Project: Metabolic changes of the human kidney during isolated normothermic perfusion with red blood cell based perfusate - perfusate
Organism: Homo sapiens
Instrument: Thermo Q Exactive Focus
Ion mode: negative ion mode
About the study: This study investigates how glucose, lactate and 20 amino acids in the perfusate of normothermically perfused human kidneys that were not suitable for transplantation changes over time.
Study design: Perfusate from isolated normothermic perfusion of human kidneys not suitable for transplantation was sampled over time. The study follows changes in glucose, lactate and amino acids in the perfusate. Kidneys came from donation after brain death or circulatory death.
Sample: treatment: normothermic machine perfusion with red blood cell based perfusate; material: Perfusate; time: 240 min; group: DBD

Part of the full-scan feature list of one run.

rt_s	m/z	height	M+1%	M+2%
660	479.016	3.7e4	-	-
660	531.011	3.5e4	-	-
660	239.094	3.5e4	-	-
660	270.868	3.5e4	-	-
660	533.009	3.1e4	-	-
660	125.900	3.0e4	-	-
660	424.076	2.9e4	-	-
660	115.040	1.9e5	-	-
660	155.078	1.3e5	-	-
660	444.176	9.7e4	-	-
660	393.661	5.8e4	-	-
660	112.098	5.6e4	-	-
660	433.131	4.8e4	-	-
660	505.100	4.8e4	-	-
660	637.085	3.9e4	-	-
660	272.866	3.6e4	-	-
661	159.095	5.7e4	-	-
661	179.072	4.2e4	-	-
661	119.070	4.1e4	-	-
661	122.032	3.6e4	-	-
661	139.080	7.8e4	-	-
661	202.035	7.5e4	-	-
662	405.027	3.9e4	-	-
662	188.056	1.3e5	-	-
662	174.497	1.0e5	18	-
662	173.499	2.5e5	-	-
662	175.994	4.6e4	-	-
662	96.986	3.4e4	-	-
662	291.218	3.4e4	-	-
663	444.970	1.0e5	-	-
663	445.968	6.9e4	-	-
663	317.539	4.6e4	-	-
663	138.074	4.2e4	-	-
663	391.044	1.3e5	-	-
663	678.037	7.7e4	-	-
663	156.012	3.5e4	-	-
663	249.098	3.0e4	-	-
664	446.965	4.9e4	-	-
664	202.072	4.5e4	-	-
664	663.058	4.3e4	-	-
664	122.032	3.9e4	-	-
664	190.035	3.2e4	-	-
664	201.025	2.0e5	-	-
664	140.986	4.5e4	-	-
664	98.956	1.8e5	-	-
664	159.939	8.8e4	-	-
664	124.040	5.3e4	-	-
664	661.061	5.3e4	-	-
664	662.060	3.7e4	-	-
665	677.038	1.1e5	-	-
665	338.016	8.7e4	32	-
665	679.035	6.5e4	28	-
665	291.213	5.4e4	-	-
665	329.186	3.8e4	-	-
665	97.959	3.5e4	-	-
665	178.963	3.4e4	-	-
665	321.542	6.9e4	-	-
665	389.014	6.7e4	-	-
665	465.995	5.3e4	-	-
665	411.019	1.1e5	-	-
665	335.034	8.1e4	-	-
665	487.128	7.2e4	-	-
665	117.056	4.5e4	-	-
665	217.853	4.4e4	-	-
665	413.017	3.0e4	-	-
666	216.853	1.8e5	-	-
666	600.137	8.1e4	39	26
666	671.161	5.2e4	41	-
666	649.192	3.1e4	-	-
666	627.110	2.8e4	-	-
666	88.040	2.3e5	-	-
666	88.012	4.4e4	-	-
666	122.024	3.7e4	-	-
666	118.926	3.3e4	-	-
666	147.066	1.1e5	-	-
666	299.565	7.2e4	42	-
666	135.030	7.0e4	-	-
666	290.950	6.5e4	-	-
666	476.083	4.2e4	-	-
666	96.986	3.5e4	-	-
666	219.087	2.8e4	-	-
667	643.088	1.3e5	34	18
667	122.032	4.0e4	-	-
667	322.040	3.2e4	-	-
667	129.055	2.5e5	-	-
667	216.070	9.8e4	23	-
667	203.103	3.9e4	-	-
667	118.942	3.3e4	-	-
667	159.066	9.7e4	-	-
667	160.935	6.3e4	-	-
667	583.173	4.7e4	-	-
667	486.060	4.5e4	-	-
667	212.005	4.3e4	-	-
667	385.047	3.3e4	-	-
667	122.022	3.0e4	-	-
668	321.041	1.3e5	-	-
668	369.060	3.7e4	-	-
668	205.071	8.3e4	-	-
668	75.008	3.4e4	-	-
668	165.509	3.2e4	-	-
